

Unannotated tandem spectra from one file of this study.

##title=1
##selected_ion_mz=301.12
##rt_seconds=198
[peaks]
52.02 ... 831
55.33 ... 839
62.76 ... 826
65.96 ... 784
79.81 ... 828
106.52 ... 799
110.94 ... 868
118.82 ... 869
121.56 ... 704
121.68 ... 856
138.25 ... 835
142.09 ... 772
161.88 ... 843
217.36 ... 1230
217.38 ... 1883
265.14 ... 9999
276.96 ... 1029
END

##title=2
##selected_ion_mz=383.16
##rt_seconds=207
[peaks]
52.05 ... 3115
61.07 ... 2651
67.50 ... 3125
192.37 ... 3274
203.09 ... 3305
216.31 ... 6606
216.34 ... 9999
END

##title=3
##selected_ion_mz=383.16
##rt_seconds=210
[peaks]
77.19 ... 9037
98.14 ... 9213
116.77 ... 9413
125.47 ... 8305
138.13 ... 9628
146.84 ... 9765
203.58 ... 8749
213.24 ... 9999
END

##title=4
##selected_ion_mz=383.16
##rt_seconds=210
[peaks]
55.22 ... 3381
85.74 ... 3647
88.71 ... 3408
108.54 ... 3442
116.04 ... 3144
136.82 ... 3381
216.32 ... 9999
216.34 ... 9936
284.51 ... 3391
337.28 ... 3686
END

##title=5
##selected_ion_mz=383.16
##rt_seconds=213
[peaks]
57.10 ... 6640
60.64 ... 8012
75.34 ... 6210
80.25 ... 8466
81.21 ... 7704
120.09 ... 9716
123.07 ... 7382
159.79 ... 9999
163.79 ... 8417
171.70 ... 7475
177.92 ... 8817
226.78 ... 8798
240.23 ... 7177
END

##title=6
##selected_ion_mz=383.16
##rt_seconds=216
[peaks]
51.42 ... 8793
62.24 ... 8871
63.65 ... 8153
77.19 ... 9125
89.48 ... 8549
94.97 ... 8876
104.09 ... 7514
136.60 ... 8549
283.01 ... 9999
END

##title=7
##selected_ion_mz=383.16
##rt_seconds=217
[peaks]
50.30 ... 7426
66.53 ... 6469
68.89 ... 6723
69.31 ... 7592
75.68 ... 6474
78.52 ... 6972
90.34 ... 7973
93.64 ... 7572
110.91 ... 7328
165.58 ... 7250
221.29 ... 9999
328.01 ... 7734
END

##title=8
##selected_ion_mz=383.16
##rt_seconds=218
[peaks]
67.90 ... 8222
97.65 ... 9999
221.29 ... 9355
END

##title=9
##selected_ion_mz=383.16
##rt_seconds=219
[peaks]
57.80 ... 7133
81.90 ... 7304
92.58 ... 8251
100.21 ... 6816
214.16 ... 7060
221.30 ... 9999
377.39 ... 6869
END

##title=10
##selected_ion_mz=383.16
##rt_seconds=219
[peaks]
59.59 ... 1590
60.39 ... 1598
61.95 ... 1411
62.30 ... 1335
64.91 ... 1444
70.83 ... 1413
88.31 ... 1588
173.27 ... 1727
216.33 ... 9999
304.29 ... 1639
END

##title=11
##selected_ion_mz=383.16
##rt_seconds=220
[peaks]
51.63 ... 1772
60.85 ... 1651
83.48 ... 1590
83.50 ... 1683
114.63 ... 1811
210.51 ... 1678
216.33 ... 9999
264.01 ... 1854
381.43 ... 1628
END

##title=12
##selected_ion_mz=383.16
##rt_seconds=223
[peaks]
57.68 ... 4997
57.91 ... 4870
72.55 ... 5317
74.43 ... 5424
79.02 ... 5414
110.50 ... 5717
142.34 ... 5585
221.30 ... 9999
242.61 ... 6640
257.35 ... 6811
END

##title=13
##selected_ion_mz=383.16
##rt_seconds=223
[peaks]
60.16 ... 1907
61.27 ... 1975
77.70 ... 2099
85.73 ... 1841
85.95 ... 1908
90.38 ... 1771
121.80 ... 2046
140.79 ... 2019
177.62 ... 2074
216.34 ... 9999
END

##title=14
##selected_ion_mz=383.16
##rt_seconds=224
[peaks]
55.73 ... 6259
64.10 ... 6821
68.47 ... 7475
97.00 ... 7094
172.49 ... 7631
221.30 ... 9999
254.95 ... 6952
END

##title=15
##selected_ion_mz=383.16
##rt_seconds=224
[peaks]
59.47 ... 8534
70.14 ... 9013
81.42 ... 7983
87.03 ... 8207
100.53 ... 9345
124.59 ... 9726
138.31 ... 9120
185.23 ... 9999
221.29 ... 9818
END

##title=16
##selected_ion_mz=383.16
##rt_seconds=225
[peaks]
52.90 ... 1588
53.36 ... 1421
53.97 ... 1548
89.83 ... 1446
137.95 ... 1683
216.33 ... 9999
304.30 ... 1748
340.44 ... 1813
379.20 ... 1903
END

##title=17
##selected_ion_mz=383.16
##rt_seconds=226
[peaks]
79.53 ... 7655
82.76 ... 8886
115.64 ... 7758
123.31 ... 7856
139.98 ... 9257
147.63 ... 8261
148.84 ... 8129
214.48 ... 9999
232.79 ... 8754
324.70 ... 7826
END

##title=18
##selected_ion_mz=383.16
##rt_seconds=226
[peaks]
51.08 ... 2015
89.09 ... 2088
177.54 ... 2107
216.32 ... 9999
216.34 ... 3855
264.62 ... 1960
304.29 ... 3369
END

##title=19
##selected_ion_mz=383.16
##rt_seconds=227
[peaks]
50.68 ... 6410
56.94 ... 7441
57.26 ... 7216
60.66 ... 6391
101.98 ... 7363
111.82 ... 7817
120.16 ... 7236
127.19 ... 6855
221.29 ... 9999
307.87 ... 7153
END

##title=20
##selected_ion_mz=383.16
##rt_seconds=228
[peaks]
51.04 ... 7885
74.43 ... 8085
96.57 ... 7953
117.20 ... 7826
127.46 ... 7436
137.87 ... 8349
197.62 ... 7670
216.25 ... 8749
221.29 ... 9999
280.42 ... 9408
END

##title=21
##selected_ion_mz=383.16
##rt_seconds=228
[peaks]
51.35 ... 5688
55.23 ... 6010
61.61 ... 5986
75.71 ... 5703
206.86 ... 6601
207.80 ... 6435
221.30 ... 9999
344.87 ... 5956
345.81 ... 6293
END

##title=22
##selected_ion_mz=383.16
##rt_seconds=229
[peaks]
96.79 ... 3181
99.03 ... 3210
100.29 ... 3098
109.06 ... 3110
109.15 ... 3166
212.96 ... 3110
216.32 ... 9999
216.35 ... 5795
285.67 ... 3527
339.53 ... 3269
END

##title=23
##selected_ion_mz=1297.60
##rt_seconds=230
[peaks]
113.87 ... 1664
128.81 ... 1700
177.87 ... 1831
204.20 ... 1846
213.56 ... 2002
221.30 ... 2350
254.92 ... 1831
294.57 ... 2093
471.35 ... 2481
700.03 ... 1833
749.44 ... 9999
END

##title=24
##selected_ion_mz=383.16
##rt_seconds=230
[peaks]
54.99 ... 7563
57.81 ... 7568
67.63 ... 7236
75.08 ... 7602
77.76 ... 7685
84.69 ... 9999
87.24 ... 9296
173.13 ... 8808
176.08 ... 8070
224.13 ... 8900
262.38 ... 8544
272.14 ... 9740
END

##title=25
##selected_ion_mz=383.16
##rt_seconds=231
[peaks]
61.20 ... 1645
63.82 ... 1673
65.96 ... 1749
67.03 ... 1764
68.35 ... 2063
75.55 ... 1861
87.85 ... 2023
99.94 ... 1722
108.38 ... 1749
120.10 ... 1987
216.34 ... 9999
352.55 ... 1924
END

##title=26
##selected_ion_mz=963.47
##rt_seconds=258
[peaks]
221.28 ... 8734
221.30 ... 9999
296.92 ... 8124
738.54 ... 8417
END

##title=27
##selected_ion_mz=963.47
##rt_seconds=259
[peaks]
443.35 ... 1190
487.34 ... 2824
575.39 ... 685
583.37 ... 668
601.37 ... 1072
619.39 ... 2001
721.45 ... 637
765.44 ... 9999
766.44 ... 601
781.44 ... 2091
927.49 ... 2352
END

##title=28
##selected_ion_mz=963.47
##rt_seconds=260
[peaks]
139.34 ... 8920
161.11 ... 7987
221.29 ... 9999
280.27 ... 7978
526.82 ... 9418
850.14 ... 8622
END

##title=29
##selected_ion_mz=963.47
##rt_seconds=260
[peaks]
399.33 ... 465
443.35 ... 1194
487.34 ... 3261
575.39 ... 918
583.36 ... 449
601.38 ... 504
619.39 ... 1572
765.44 ... 9999
781.44 ... 1996
927.50 ... 2179
END

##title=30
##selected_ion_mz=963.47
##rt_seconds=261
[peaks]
721.45 ... 682
765.44 ... 4658
781.44 ... 959
927.50 ... 9999
END
